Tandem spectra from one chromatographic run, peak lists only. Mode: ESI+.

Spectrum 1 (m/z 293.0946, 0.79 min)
160.0606 ... 100%
271.0951 ... 37%
102.0530 ... 35%
132.0663 ... 33%
133.0757 ... 31%
161.0551 ... 31%
265.1254 ... 30%
114.0524 ... 27%
183.9809 ... 25%
236.8975 ... 25%
259.1357 ... 24%
162.0632 ... 23%
221.1061 ... 23%
265.9741 ... 23%

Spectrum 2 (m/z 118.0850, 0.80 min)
118.0845 ... 100%
82.9384 ... 13%
99.0431 ... 10%

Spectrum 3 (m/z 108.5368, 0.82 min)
87.0045 ... 100%
86.0060 ... 69%
98.9402 ... 56%
86.0724 ... 29%
96.0645 ... 23%
86.0521 ... 17%

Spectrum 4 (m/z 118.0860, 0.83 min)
118.0837 ... 100%
82.0140 ... 27%
99.0055 ... 23%
113.9611 ... 21%
102.0570 ... 14%

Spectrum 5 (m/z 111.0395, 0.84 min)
96.0074 ... 100%
99.0104 ... 100%
88.0198 ... 85%
87.0044 ... 73%
99.0608 ... 27%
91.0236 ... 15%

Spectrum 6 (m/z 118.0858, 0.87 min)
118.0862 ... 100%
82.0158 ... 41%

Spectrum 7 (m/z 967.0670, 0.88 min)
922.0073 ... 100%
757.0996 ... 59%
841.4175 ... 55%
920.3115 ... 54%
312.1780 ... 44%
865.4249 ... 41%
964.0415 ... 41%
321.9297 ... 36%
807.9935 ... 36%
498.7438 ... 35%
501.7718 ... 35%
413.9363 ... 34%
242.9757 ... 33%
546.9554 ... 33%

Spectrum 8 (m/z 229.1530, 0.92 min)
229.1491 ... 100%
116.0696 ... 62%
149.0618 ... 54%
180.9009 ... 54%
151.0385 ... 50%
183.1404 ... 44%
85.0243 ... 43%
182.1275 ... 42%
181.9961 ... 38%
108.0509 ... 34%
211.9302 ... 30%

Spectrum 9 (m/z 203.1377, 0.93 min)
97.0588 ... 100%
142.9363 ... 100%
162.0049 ... 90%
160.9818 ... 83%
184.0993 ... 83%
179.9556 ... 82%
185.0798 ... 82%
185.1122 ... 82%
186.1116 ... 77%
87.1009 ... 75%
148.9714 ... 70%
140.1149 ... 68%
168.7976 ... 67%
113.9611 ... 63%

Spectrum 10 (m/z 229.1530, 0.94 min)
211.0966 ... 100%
170.9586 ... 81%
207.9610 ... 74%
153.0879 ... 72%
86.0945 ... 69%
131.9703 ... 68%
194.0818 ... 64%
169.0457 ... 61%
183.1431 ... 51%
155.0520 ... 50%
182.9952 ... 43%
132.9450 ... 36%
133.9807 ... 25%
174.8114 ... 7%

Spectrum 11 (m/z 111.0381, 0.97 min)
88.0197 ... 100%
87.0025 ... 84%
106.0189 ... 82%
97.0275 ... 76%
99.0114 ... 75%
111.0368 ... 67%
96.0041 ... 59%

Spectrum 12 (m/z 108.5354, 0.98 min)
96.0099 ... 100%
105.0102 ... 95%
90.9477 ... 60%
99.8618 ... 35%

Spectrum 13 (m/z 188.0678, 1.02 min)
146.0592 ... 100%
151.1435 ... 53%
144.0889 ... 45%
153.0927 ... 44%
117.0697 ... 37%
141.0931 ... 33%
155.1510 ... 33%
162.0099 ... 28%
171.0989 ... 15%

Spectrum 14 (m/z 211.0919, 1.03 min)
149.0538 ... 100%
195.1214 ... 77%
174.9900 ... 52%
149.0781 ... 46%
151.0751 ... 46%
89.0617 ... 43%
123.0463 ... 43%
123.1139 ... 40%
150.9285 ... 35%
129.0181 ... 30%

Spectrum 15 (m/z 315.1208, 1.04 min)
149.0557 ... 100%
105.0325 ... 48%
201.1235 ... 44%
255.0650 ... 39%
165.0504 ... 37%
264.0839 ... 36%
197.9951 ... 34%
233.2155 ... 34%
299.1419 ... 33%
200.1070 ... 31%
239.0624 ... 24%
281.1265 ... 24%
274.9083 ... 23%
258.1092 ... 18%

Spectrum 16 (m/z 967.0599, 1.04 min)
922.0123 ... 100%
223.0998 ... 49%
922.1121 ... 45%
430.8831 ... 44%
573.7769 ... 43%
659.9102 ... 43%
810.8778 ... 41%
786.0554 ... 40%
600.7775 ... 38%
887.7372 ... 37%
808.3155 ... 36%
377.9296 ... 35%
436.9372 ... 35%
677.9826 ... 35%

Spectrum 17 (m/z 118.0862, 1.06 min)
118.0845 ... 100%
99.9453 ... 17%
99.0450 ... 15%

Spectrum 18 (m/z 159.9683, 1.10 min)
159.9662 ... 100%
113.9598 ... 70%
97.9700 ... 46%
132.0800 ... 44%
141.9622 ... 40%
131.9795 ... 39%
117.0569 ... 37%
113.9781 ... 34%
89.9438 ... 27%
89.0261 ... 20%

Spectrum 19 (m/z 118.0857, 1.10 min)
118.0850 ... 100%
99.0430 ... 19%

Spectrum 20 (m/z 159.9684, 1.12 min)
159.9654 ... 100%
113.9631 ... 64%
144.0698 ... 58%
102.9707 ... 51%
97.9677 ... 43%
99.0054 ... 36%
142.9386 ... 35%
113.0207 ... 34%

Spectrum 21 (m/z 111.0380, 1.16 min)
88.0248 ... 100%
99.0124 ... 68%
107.0407 ... 44%
87.0017 ... 40%
99.0291 ... 40%
102.0309 ... 25%
96.0119 ... 24%
79.9958 ... 22%
88.0646 ... 7%

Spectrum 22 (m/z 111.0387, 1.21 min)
99.0119 ... 100%
87.0046 ... 43%
108.0178 ... 33%
88.0049 ... 33%
96.0075 ... 31%
100.0327 ... 26%
89.9381 ... 20%
109.0388 ... 18%
78.0133 ... 3%

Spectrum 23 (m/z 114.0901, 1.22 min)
114.0898 ... 100%
92.5185 ... 46%
91.5402 ... 42%
91.4394 ... 4%

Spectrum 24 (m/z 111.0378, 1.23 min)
99.0311 ... 100%
100.0128 ... 74%
88.0228 ... 73%
96.0119 ... 71%
97.0271 ... 67%
87.0007 ... 66%
91.0255 ... 66%
90.9477 ... 61%
99.0100 ... 61%

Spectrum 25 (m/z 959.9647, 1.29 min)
959.9681 ... 100%
503.8896 ... 56%
746.4062 ... 48%
383.1030 ... 43%
249.0560 ... 41%
724.0906 ... 41%
472.9335 ... 41%
912.0867 ... 41%
834.9204 ... 39%
677.9626 ... 38%
444.7847 ... 37%
957.9644 ... 36%
509.0345 ... 34%
512.9891 ... 33%

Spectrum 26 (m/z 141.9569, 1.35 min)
107.0839 ... 100%
81.0358 ... 90%
97.0608 ... 87%
125.0235 ... 57%
76.9616 ... 10%

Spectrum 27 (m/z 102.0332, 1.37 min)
88.0223 ... 100%
100.0327 ... 53%
79.0155 ... 43%
97.0234 ... 41%

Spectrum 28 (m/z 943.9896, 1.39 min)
943.9931 ... 100%
733.6803 ... 36%
807.1060 ... 33%
763.2762 ... 28%
646.7850 ... 23%
853.4191 ... 22%
613.0991 ... 21%
678.7433 ... 21%
292.9950 ... 20%
765.0842 ... 20%
394.9394 ... 18%
754.4211 ... 18%
596.0551 ... 18%
737.1845 ... 18%

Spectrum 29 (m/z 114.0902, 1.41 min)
114.0901 ... 100%
102.0309 ... 12%
96.0839 ... 4%

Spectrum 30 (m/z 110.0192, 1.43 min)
99.0113 ... 100%
96.0098 ... 89%
87.0006 ... 86%
110.0167 ... 83%
90.9496 ... 62%
97.0647 ... 42%
92.8687 ... 30%

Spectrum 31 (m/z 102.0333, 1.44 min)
88.0211 ... 100%
99.5321 ... 57%
88.5222 ... 43%

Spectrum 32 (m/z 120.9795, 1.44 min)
102.9687 ... 100%
97.0294 ... 62%
76.9354 ... 54%
88.0217 ... 50%

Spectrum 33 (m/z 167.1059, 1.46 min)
84.9693 ... 100%
148.0193 ... 92%
167.1075 ... 79%
91.0273 ... 75%
139.0744 ... 67%
140.9421 ... 63%
120.9775 ... 62%
98.0779 ... 57%
148.9762 ... 57%
98.9540 ... 46%
120.0787 ... 42%
115.0246 ... 7%

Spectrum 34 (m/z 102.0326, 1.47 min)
88.0208 ... 100%
99.5277 ... 36%
96.2964 ... 17%
97.0235 ... 15%
99.3875 ... 7%

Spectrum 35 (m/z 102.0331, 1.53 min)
97.0267 ... 100%
88.0231 ... 95%
79.0173 ... 73%

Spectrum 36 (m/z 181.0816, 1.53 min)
159.9688 ... 100%
141.9580 ... 28%
157.9718 ... 25%
153.9734 ... 22%
135.9517 ... 20%
139.9788 ... 18%
97.9677 ... 17%
177.9776 ... 16%
111.9666 ... 16%
181.0801 ... 16%
163.9999 ... 11%
100.9295 ... 9%
164.1145 ... 6%

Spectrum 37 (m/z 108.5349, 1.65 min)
87.0025 ... 100%
96.0069 ... 92%
99.0687 ... 35%
100.1221 ... 28%

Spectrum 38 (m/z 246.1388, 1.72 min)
229.1129 ... 100%
118.0094 ... 57%
193.1191 ... 55%
118.0893 ... 54%
183.0247 ... 44%
230.2106 ... 40%
230.1201 ... 39%
217.0630 ... 38%
204.0151 ... 36%
218.7798 ... 13%

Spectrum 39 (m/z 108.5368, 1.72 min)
90.9477 ... 100%
87.0007 ... 88%
83.0090 ... 86%
98.9342 ... 29%
96.8923 ... 26%

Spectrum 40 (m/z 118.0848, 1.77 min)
118.0843 ... 100%
98.9816 ... 32%
98.9539 ... 25%
110.9423 ... 25%

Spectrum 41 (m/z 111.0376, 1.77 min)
99.0122 ... 100%
87.0031 ... 79%
97.0254 ... 42%
82.0193 ... 35%
108.0219 ... 31%
96.0079 ... 28%
91.0083 ... 16%

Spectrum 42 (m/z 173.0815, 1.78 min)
173.0779 ... 100%
150.0116 ... 99%
167.0098 ... 45%
154.9455 ... 15%

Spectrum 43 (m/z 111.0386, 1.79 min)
88.0216 ... 100%
99.0109 ... 69%
74.9776 ... 41%
77.9974 ... 38%
95.1198 ... 15%
98.8630 ... 9%

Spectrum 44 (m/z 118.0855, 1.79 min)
118.0836 ... 100%
84.8612 ... 43%
107.5204 ... 36%
103.8744 ... 14%
90.0003 ... 3%

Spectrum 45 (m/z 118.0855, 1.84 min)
118.0857 ... 100%
99.0015 ... 22%

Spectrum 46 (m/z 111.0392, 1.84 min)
87.0027 ... 100%
102.0289 ... 100%
99.0154 ... 99%
102.0490 ... 97%
88.0218 ... 85%
83.0561 ... 84%
96.0091 ... 79%
97.0334 ... 33%

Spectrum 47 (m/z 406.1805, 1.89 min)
301.1349 ... 100%
264.0549 ... 44%
388.6647 ... 43%
397.6790 ... 40%
169.1000 ... 40%
211.1063 ... 38%
387.0546 ... 37%
294.0546 ... 36%
397.1672 ... 35%
148.0726 ... 34%
130.0499 ... 33%
285.0567 ... 33%
246.9428 ... 33%
333.1654 ... 32%

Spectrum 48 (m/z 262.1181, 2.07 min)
262.1211 ... 100%
216.1092 ... 91%
86.0945 ... 77%
205.0988 ... 75%
187.0892 ... 71%
174.9743 ... 66%
83.0470 ... 65%
234.0845 ... 65%
243.1213 ... 60%
170.0618 ... 58%
183.1107 ... 58%
127.0723 ... 52%
245.2150 ... 52%
240.1732 ... 49%

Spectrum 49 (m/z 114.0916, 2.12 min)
114.0923 ... 100%
85.0628 ... 41%

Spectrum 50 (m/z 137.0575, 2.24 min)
137.0582 ... 100%
136.9841 ... 15%

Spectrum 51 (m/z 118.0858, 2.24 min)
118.0844 ... 100%
98.9757 ... 10%

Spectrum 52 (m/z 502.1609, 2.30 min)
502.1565 ... 100%
349.0364 ... 28%
479.2619 ... 25%
471.1119 ... 24%
500.2236 ... 24%
101.0933 ... 21%
215.0849 ... 21%
241.1449 ... 20%
269.0140 ... 20%
425.1789 ... 20%
119.0723 ... 19%
245.0627 ... 19%
293.9251 ... 19%
465.2308 ... 18%

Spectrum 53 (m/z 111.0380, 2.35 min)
99.0117 ... 100%
96.0100 ... 68%
87.0045 ... 64%
88.0199 ... 57%
75.0586 ... 11%

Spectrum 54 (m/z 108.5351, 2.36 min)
98.5110 ... 100%
87.0007 ... 57%
79.5519 ... 51%
97.4627 ... 47%
75.8443 ... 5%

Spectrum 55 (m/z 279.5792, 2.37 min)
268.0703 ... 100%
254.1388 ... 62%
262.1459 ... 57%
264.0225 ... 57%
161.0610 ... 56%
250.1142 ... 56%
121.1135 ... 54%
259.0747 ... 54%
90.9742 ... 52%
167.0356 ... 51%
223.1028 ... 51%
205.0984 ... 50%
99.0430 ... 49%
79.0191 ... 47%

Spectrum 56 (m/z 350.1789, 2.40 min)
339.0255 ... 100%
307.1859 ... 88%
220.1551 ... 81%
133.0848 ... 74%
137.0609 ... 73%
249.9979 ... 71%
344.9332 ... 71%
264.0160 ... 69%
332.2007 ... 69%
191.1516 ... 66%
289.0342 ... 66%
112.0822 ... 65%
181.1068 ... 64%
321.9011 ... 64%

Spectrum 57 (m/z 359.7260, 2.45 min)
163.0763 ... 100%
184.9014 ... 51%
147.9372 ... 50%
175.1085 ... 43%
118.0851 ... 42%
309.1577 ... 41%
163.0440 ... 39%
105.0346 ... 37%
290.1406 ... 37%
144.0651 ... 36%
230.1263 ... 36%
201.1320 ... 35%
355.1613 ... 35%
155.0620 ... 35%

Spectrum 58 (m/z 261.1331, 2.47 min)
132.1051 ... 100%
169.0820 ... 80%
243.1407 ... 77%
197.1259 ... 59%
189.0905 ... 57%
225.1058 ... 55%
174.9692 ... 53%
100.0467 ... 51%
227.1176 ... 50%
138.0940 ... 49%
214.1442 ... 49%
186.1091 ... 48%
163.1050 ... 47%
222.0916 ... 47%

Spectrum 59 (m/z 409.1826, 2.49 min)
409.1841 ... 100%
389.1226 ... 22%
295.1227 ... 22%
392.1873 ... 19%
136.0737 ... 19%
239.0626 ... 19%
229.1624 ... 18%
345.1293 ... 18%
222.1479 ... 17%
268.0824 ... 16%
145.0643 ... 16%
407.1796 ... 16%
141.0532 ... 16%
132.1006 ... 15%

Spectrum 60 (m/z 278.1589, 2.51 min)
243.1191 ... 100%
120.0810 ... 65%
243.1661 ... 43%
160.0953 ... 40%
87.1009 ... 38%
220.0904 ... 35%
108.0427 ... 34%
135.0830 ... 34%
179.0848 ... 34%
261.1342 ... 33%
151.0753 ... 31%
233.1550 ... 30%
95.0850 ... 28%
149.0182 ... 28%

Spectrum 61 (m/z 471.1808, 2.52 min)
471.1833 ... 100%
283.1496 ... 38%
293.1078 ... 31%
234.0909 ... 27%
284.1413 ... 26%
283.1184 ... 25%
227.1146 ... 25%
299.0494 ... 24%
207.1020 ... 23%
183.1029 ... 23%
410.2200 ... 23%
431.1063 ... 22%
86.0982 ... 21%
244.0927 ... 21%

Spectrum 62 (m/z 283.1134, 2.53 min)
283.1148 ... 100%
265.1400 ... 34%
262.0817 ... 22%
101.0593 ... 22%
242.2203 ... 22%
276.1393 ... 22%
219.2094 ... 19%
281.1327 ... 19%
215.0295 ... 17%
184.0158 ... 17%
139.1120 ... 17%
271.9139 ... 17%
277.0352 ... 15%
239.0932 ... 14%

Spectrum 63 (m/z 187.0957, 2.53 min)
187.0934 ... 100%
169.0837 ... 98%
123.0826 ... 88%
151.0723 ... 66%
116.0782 ... 55%
141.0909 ... 53%
171.1042 ... 53%
159.0606 ... 50%
164.1119 ... 49%
178.0487 ... 48%
152.0811 ... 45%
142.0512 ... 44%
163.1101 ... 40%
169.1207 ... 37%

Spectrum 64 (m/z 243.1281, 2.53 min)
149.0964 ... 100%
197.1348 ... 90%
99.0391 ... 79%
197.1904 ... 61%
143.1037 ... 57%
167.1077 ... 56%
130.0522 ... 55%
111.0115 ... 54%
232.0816 ... 54%
225.1535 ... 53%
101.0673 ... 46%
147.1162 ... 45%
171.1168 ... 42%
207.1428 ... 42%

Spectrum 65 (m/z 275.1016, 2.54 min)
159.0907 ... 100%
153.0560 ... 75%
224.1017 ... 60%
239.1332 ... 58%
275.1029 ... 56%
241.1016 ... 55%
99.0846 ... 52%
137.0563 ... 52%
132.1028 ... 51%
161.0950 ... 50%
223.1296 ... 49%
163.0771 ... 48%
257.1490 ... 48%
273.1643 ... 47%

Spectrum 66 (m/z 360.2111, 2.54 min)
360.2144 ... 100%
197.1172 ... 93%
118.0873 ... 92%
129.1032 ... 92%
163.9821 ... 90%
201.1264 ... 90%
105.0346 ... 86%
184.0941 ... 86%
221.9908 ... 86%
204.1374 ... 85%
163.0782 ... 82%
323.2223 ... 80%
200.1325 ... 77%
299.2040 ... 77%

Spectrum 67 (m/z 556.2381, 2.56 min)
347.1497 ... 100%
329.1367 ... 70%
535.9879 ... 58%
463.1320 ... 55%
175.0756 ... 54%
491.2561 ... 53%
97.0314 ... 52%
109.0285 ... 47%
289.1088 ... 47%
494.0403 ... 46%
321.0672 ... 46%
377.1496 ... 46%
301.1051 ... 45%
191.0666 ... 43%

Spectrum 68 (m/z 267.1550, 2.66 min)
267.1561 ... 100%
133.1009 ... 87%
195.1579 ... 50%
146.9547 ... 48%
226.1031 ... 47%
172.1381 ... 47%
119.0831 ... 44%
190.0951 ... 44%
216.1094 ... 43%
225.1147 ... 39%
120.0831 ... 37%
168.0676 ... 37%
118.0570 ... 36%
243.0626 ... 35%

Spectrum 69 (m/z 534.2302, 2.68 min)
137.0615 ... 100%
271.0926 ... 65%
253.1005 ... 39%
297.1191 ... 35%
138.0706 ... 31%
195.0968 ... 31%
303.1126 ... 30%
423.0991 ... 29%
247.0272 ... 28%
491.1020 ... 28%
246.1188 ... 28%
285.1038 ... 28%
526.9871 ... 28%
301.1328 ... 27%

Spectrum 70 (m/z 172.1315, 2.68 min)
172.1292 ... 100%
160.0600 ... 70%
127.0702 ... 53%
127.0343 ... 47%
148.0146 ... 45%
154.1209 ... 45%
149.9314 ... 40%
158.1143 ... 40%
169.0923 ... 21%
150.1896 ... 14%

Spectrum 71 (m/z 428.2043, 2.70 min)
184.0715 ... 100%
428.2030 ... 75%
97.0315 ... 48%
163.0391 ... 42%
177.1031 ... 39%
314.2189 ... 39%
147.0753 ... 37%
226.1092 ... 37%
326.0342 ... 36%
255.1066 ... 35%
167.0923 ... 35%
367.7277 ... 33%
313.2752 ... 33%
142.9769 ... 32%

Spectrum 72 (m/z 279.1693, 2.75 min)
91.0558 ... 100%
86.0959 ... 73%
166.0813 ... 71%
149.0224 ... 70%
261.1331 ... 56%
240.9041 ... 53%
155.0917 ... 51%
264.0258 ... 51%
219.1123 ... 48%
120.0791 ... 46%
157.0113 ... 44%
176.1043 ... 42%
167.0845 ... 41%
251.0552 ... 40%

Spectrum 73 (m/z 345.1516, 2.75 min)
345.1525 ... 100%
202.1059 ... 18%
116.0696 ... 13%
123.0486 ... 13%
132.0982 ... 12%
169.0561 ... 12%
207.1391 ... 12%
233.1488 ... 11%
211.0853 ... 11%
326.0114 ... 11%
322.6685 ... 10%
193.0501 ... 10%
268.1864 ... 10%
227.1726 ... 10%

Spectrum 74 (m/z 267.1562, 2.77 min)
249.1117 ... 100%
267.1549 ... 34%
187.0724 ... 20%
250.1131 ... 18%
189.0894 ... 13%
159.0768 ... 11%
204.0810 ... 10%
231.1407 ... 9%
188.0804 ... 8%
203.1020 ... 8%
117.0548 ... 8%
232.1392 ... 8%
187.0948 ... 8%
243.1246 ... 8%

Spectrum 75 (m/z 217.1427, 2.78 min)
199.0918 ... 100%
173.0774 ... 86%
173.0548 ... 70%
111.0436 ... 66%
101.0294 ... 58%
201.1124 ... 58%
217.1426 ... 58%
155.0710 ... 56%
129.0611 ... 55%
169.0742 ... 53%
189.1206 ... 51%
174.0802 ... 47%
184.1130 ... 47%
201.9816 ... 45%

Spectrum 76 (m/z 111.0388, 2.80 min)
96.0086 ... 100%
111.0367 ... 75%
99.0105 ... 68%

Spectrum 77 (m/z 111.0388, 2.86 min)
100.0308 ... 100%
99.0134 ... 75%
74.9708 ... 65%

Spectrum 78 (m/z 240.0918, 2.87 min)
240.0945 ... 100%
99.0443 ... 28%
191.0529 ... 25%
204.0323 ... 22%
221.0322 ... 22%
125.0924 ... 21%
223.1950 ... 21%
120.0809 ... 20%
137.0959 ... 20%
193.0944 ... 20%
223.1208 ... 20%
238.1567 ... 20%
175.1217 ... 18%
221.1179 ... 17%

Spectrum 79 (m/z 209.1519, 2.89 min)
209.1540 ... 100%
149.0540 ... 74%
167.0320 ... 62%
191.1408 ... 55%
162.0759 ... 54%
154.9902 ... 47%
120.0809 ... 42%
125.0924 ... 42%
173.9504 ... 40%
177.0415 ... 38%
146.8873 ... 35%
151.0630 ... 33%
95.0869 ... 30%
151.0923 ... 27%

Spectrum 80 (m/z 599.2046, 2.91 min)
205.0472 ... 100%
155.0323 ... 65%
599.2070 ... 62%
355.1613 ... 61%
254.1579 ... 59%
466.1187 ... 51%
552.8995 ... 51%
153.0510 ... 47%
521.1890 ... 47%
249.1193 ... 46%
348.1344 ... 46%
405.1846 ... 46%
151.0752 ... 45%
172.1094 ... 45%

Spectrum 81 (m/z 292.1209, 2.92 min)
160.0650 ... 100%
282.0607 ... 70%
181.0507 ... 61%
275.1547 ... 60%
123.0398 ... 56%
98.0701 ... 54%
274.1747 ... 53%
286.2260 ... 50%
185.1231 ... 49%
239.0594 ... 46%
270.9477 ... 46%
250.9324 ... 45%
90.0607 ... 44%
123.1170 ... 43%

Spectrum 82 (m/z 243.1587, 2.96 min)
125.0936 ... 100%
225.1115 ... 80%
126.0993 ... 66%
207.1018 ... 62%
97.0979 ... 60%
216.0946 ... 56%
221.1561 ... 56%
161.0927 ... 54%
149.0975 ... 53%
121.0981 ... 50%
241.1137 ... 46%
110.1042 ... 42%
197.0088 ... 42%
198.0622 ... 36%

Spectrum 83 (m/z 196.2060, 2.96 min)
196.2058 ... 100%
93.1076 ... 20%
114.0332 ... 17%
128.0152 ... 17%
90.0192 ... 14%
159.9744 ... 14%
178.0565 ... 12%
144.9420 ... 11%
136.1245 ... 10%
151.0946 ... 10%
161.0927 ... 10%

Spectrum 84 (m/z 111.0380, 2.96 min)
87.0054 ... 100%
97.0274 ... 77%
98.9717 ... 33%

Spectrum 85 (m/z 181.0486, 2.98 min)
181.0473 ... 100%
149.0102 ... 40%
160.0499 ... 40%
163.0034 ... 35%
107.0818 ... 33%
163.9642 ... 32%
98.0661 ... 29%
177.9743 ... 17%
145.1839 ... 10%
159.9644 ... 6%

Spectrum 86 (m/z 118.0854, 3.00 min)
118.0868 ... 100%
101.0513 ... 15%

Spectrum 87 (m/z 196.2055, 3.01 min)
196.2051 ... 100%
171.1198 ... 27%
123.1148 ... 22%
156.9689 ... 19%
114.1277 ... 19%
89.0580 ... 18%
161.0928 ... 4%
192.9949 ... 2%

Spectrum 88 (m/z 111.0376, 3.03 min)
74.9707 ... 100%
99.0080 ... 94%
88.0198 ... 47%
91.0273 ... 41%

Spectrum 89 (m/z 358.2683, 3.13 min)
227.1731 ... 100%
163.0765 ... 61%
340.2235 ... 56%
96.0645 ... 48%
199.1258 ... 46%
316.0713 ... 46%
247.1958 ... 43%
321.2060 ... 42%
89.0615 ... 41%
168.0726 ... 41%
86.0955 ... 39%
358.2715 ... 39%
164.1017 ... 38%
320.1736 ... 38%

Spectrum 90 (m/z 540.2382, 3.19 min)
211.0968 ... 100%
331.1540 ... 79%
163.0757 ... 77%
353.2084 ... 66%
354.6520 ... 63%
345.1623 ... 62%
309.1892 ... 59%
177.0901 ... 58%
181.0500 ... 57%
524.2386 ... 56%
210.7512 ... 54%
440.4766 ... 52%
412.2274 ... 51%
320.2057 ... 50%

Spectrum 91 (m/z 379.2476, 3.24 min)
370.7334 ... 100%
133.0861 ... 89%
298.1765 ... 77%
180.0862 ... 66%
235.1137 ... 61%
191.1269 ... 59%
221.1384 ... 59%
373.7097 ... 59%
107.0469 ... 55%
330.9844 ... 55%
112.0843 ... 53%
340.7040 ... 53%
80.0545 ... 51%
111.1183 ... 51%

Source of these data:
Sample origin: Homo sapiens
Acquired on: maXis
Study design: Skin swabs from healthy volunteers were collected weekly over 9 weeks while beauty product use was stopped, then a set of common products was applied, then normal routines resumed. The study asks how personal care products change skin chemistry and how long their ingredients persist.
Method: C18 positive ESI, maXis Q-TOF
Material: skin swab, Face
Time: week 8
Clinical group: healthy
Treatment: personal products resumed
Data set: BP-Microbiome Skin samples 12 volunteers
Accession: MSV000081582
